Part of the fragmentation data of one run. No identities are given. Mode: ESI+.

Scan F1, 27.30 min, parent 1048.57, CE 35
strong (>30%): 1048.17
weak (<5%): 429.96 592.13 916.12 1030.29 1031.31

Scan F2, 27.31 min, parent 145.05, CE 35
strong (>30%): 144.54
weak (<5%): 145.54

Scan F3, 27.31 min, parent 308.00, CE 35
strong (>30%): 287.13 290.79
medium (5-30%): 198.78 258.88 279.95
weak (<5%): 226.78 228.82

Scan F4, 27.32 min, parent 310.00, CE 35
strong (>30%): 289.23 291.69
medium (5-30%): 120.84 282.79
weak (<5%): 220.79 251.90 252.88

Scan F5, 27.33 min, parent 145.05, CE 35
strong (>30%): 144.55

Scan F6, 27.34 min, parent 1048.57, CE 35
strong (>30%): 1048.18
weak (<5%): 429.99 592.11 1030.24 1031.25

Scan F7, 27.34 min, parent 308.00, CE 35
strong (>30%): 248.76 262.84 272.19

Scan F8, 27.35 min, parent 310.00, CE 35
strong (>30%): 291.70
medium (5-30%): 196.06 233.82 263.78 264.86 268.73
weak (<5%): 213.77 278.76

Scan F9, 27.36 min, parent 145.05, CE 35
strong (>30%): 144.52

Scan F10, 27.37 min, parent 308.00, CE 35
strong (>30%): 234.99 243.73
medium (5-30%): 197.94

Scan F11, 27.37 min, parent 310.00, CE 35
strong (>30%): 291.73
medium (5-30%): 147.94 219.04 249.82 266.76 294.98 301.07 303.17
weak (<5%): 289.29

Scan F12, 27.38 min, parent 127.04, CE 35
strong (>30%): 126.63
weak (<5%): 127.52

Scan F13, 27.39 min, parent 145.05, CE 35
strong (>30%): 144.57

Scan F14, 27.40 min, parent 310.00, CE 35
strong (>30%): 268.79 294.28
medium (5-30%): 238.88 293.18

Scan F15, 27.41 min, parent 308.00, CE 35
strong (>30%): 290.84
medium (5-30%): 245.74 265.17 271.91

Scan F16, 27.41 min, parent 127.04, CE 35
strong (>30%): 126.63

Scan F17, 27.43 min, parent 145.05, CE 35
strong (>30%): 144.57

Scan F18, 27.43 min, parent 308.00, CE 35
strong (>30%): 289.69 290.74
medium (5-30%): 248.78 265.10 270.88
weak (<5%): 126.89 265.72

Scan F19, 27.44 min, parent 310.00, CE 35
strong (>30%): 291.22 291.94 292.83
medium (5-30%): 181.80 263.71 264.94
weak (<5%): 251.76 256.75

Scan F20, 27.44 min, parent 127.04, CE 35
strong (>30%): 126.59

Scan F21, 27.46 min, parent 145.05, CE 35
strong (>30%): 144.55

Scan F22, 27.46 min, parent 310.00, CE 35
strong (>30%): 291.82
medium (5-30%): 249.81 267.78 268.70 294.34
weak (<5%): 248.89 264.78 283.34 307.80

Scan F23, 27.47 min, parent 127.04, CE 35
strong (>30%): 126.49

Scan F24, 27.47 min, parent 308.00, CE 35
strong (>30%): 289.91 290.73
medium (5-30%): 177.98 271.90 272.76 287.12 289.01

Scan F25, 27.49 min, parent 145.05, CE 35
strong (>30%): 142.96

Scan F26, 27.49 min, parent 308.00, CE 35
strong (>30%): 193.89 277.84 279.07
medium (5-30%): 181.91 234.93 248.83 279.98

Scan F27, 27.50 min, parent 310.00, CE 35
strong (>30%): 281.78 292.77
medium (5-30%): 264.99 273.84 294.70

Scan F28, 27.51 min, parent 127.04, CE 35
strong (>30%): 117.08 125.02

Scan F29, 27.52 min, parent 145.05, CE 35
strong (>30%): 144.57

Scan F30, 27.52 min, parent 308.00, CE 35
strong (>30%): 290.80
medium (5-30%): 180.78 194.82 198.02 272.70
weak (<5%): 249.85

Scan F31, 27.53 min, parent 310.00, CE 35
strong (>30%): 267.75 281.74 304.90
medium (5-30%): 251.78

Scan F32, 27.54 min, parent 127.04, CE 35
strong (>30%): 126.62
weak (<5%): 127.51

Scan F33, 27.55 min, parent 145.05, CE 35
strong (>30%): 144.54

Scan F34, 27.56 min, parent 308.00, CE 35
strong (>30%): 247.75 290.75
medium (5-30%): 144.83 248.79 254.16

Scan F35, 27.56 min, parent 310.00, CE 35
strong (>30%): 251.97 292.72
medium (5-30%): 180.89 197.98 249.00 281.30 301.32

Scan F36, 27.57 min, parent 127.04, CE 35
strong (>30%): 126.51
weak (<5%): 127.48

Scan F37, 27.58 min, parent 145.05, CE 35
strong (>30%): 144.56
weak (<5%): 145.51

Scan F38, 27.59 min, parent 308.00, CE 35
strong (>30%): 289.70
medium (5-30%): 262.82 271.83 272.72
weak (<5%): 266.76

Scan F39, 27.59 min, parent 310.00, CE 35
strong (>30%): 268.83 291.70
medium (5-30%): 177.93 245.81 251.89 256.02 274.10 279.89 286.03
weak (<5%): 264.93

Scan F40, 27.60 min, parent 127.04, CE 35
strong (>30%): 96.87

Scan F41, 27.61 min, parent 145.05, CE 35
strong (>30%): 144.55

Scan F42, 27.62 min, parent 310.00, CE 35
strong (>30%): 264.90 272.73 290.10 300.92 306.80
medium (5-30%): 196.24 251.03 295.02

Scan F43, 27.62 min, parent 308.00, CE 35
strong (>30%): 289.74 290.78
medium (5-30%): 262.84 272.30 273.07

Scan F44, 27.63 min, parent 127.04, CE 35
strong (>30%): 126.60

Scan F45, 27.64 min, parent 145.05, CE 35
strong (>30%): 144.54

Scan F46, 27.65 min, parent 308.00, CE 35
strong (>30%): 289.17 289.79
medium (5-30%): 266.76 272.13 272.76 287.76 298.80
weak (<5%): 244.14

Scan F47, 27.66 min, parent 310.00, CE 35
strong (>30%): 273.81 292.71
medium (5-30%): 202.05 207.79 221.75 282.77 285.86
weak (<5%): 251.81

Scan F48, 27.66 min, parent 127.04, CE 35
strong (>30%): 126.54

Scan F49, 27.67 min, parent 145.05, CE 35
strong (>30%): 144.49
weak (<5%): 145.51

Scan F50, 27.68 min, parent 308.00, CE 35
strong (>30%): 290.70
medium (5-30%): 234.92 242.76 254.90 262.93 271.92

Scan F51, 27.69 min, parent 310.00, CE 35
strong (>30%): 291.81 301.10
medium (5-30%): 235.76 263.71 274.81 290.99 294.84

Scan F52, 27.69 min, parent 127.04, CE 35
strong (>30%): 126.60

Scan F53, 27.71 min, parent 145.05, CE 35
strong (>30%): 144.55

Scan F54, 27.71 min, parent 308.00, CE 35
strong (>30%): 266.30 290.79
medium (5-30%): 236.85 265.29 278.98

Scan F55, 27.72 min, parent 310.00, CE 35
strong (>30%): 291.72 292.36
medium (5-30%): 237.11 281.74
weak (<5%): 292.99

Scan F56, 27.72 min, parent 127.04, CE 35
strong (>30%): 126.55

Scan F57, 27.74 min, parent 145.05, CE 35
strong (>30%): 144.52

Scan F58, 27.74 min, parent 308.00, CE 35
strong (>30%): 248.74 289.82 290.75
medium (5-30%): 222.76 259.87 266.82 279.86
weak (<5%): 233.74 241.31

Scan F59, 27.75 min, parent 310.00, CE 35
strong (>30%): 263.86 292.68
medium (5-30%): 177.80 272.19 281.16
weak (<5%): 248.89 281.83

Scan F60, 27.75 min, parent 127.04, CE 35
strong (>30%): 126.55

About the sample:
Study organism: Solanum lycopersicum
Instrument: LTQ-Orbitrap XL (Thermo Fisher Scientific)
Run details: ecotype: Micro-Tom; cultivar: Micro-Tom; organism: Solanum lycopersicum; dev stage: stage 4 fruit; tissue: fruit
Title: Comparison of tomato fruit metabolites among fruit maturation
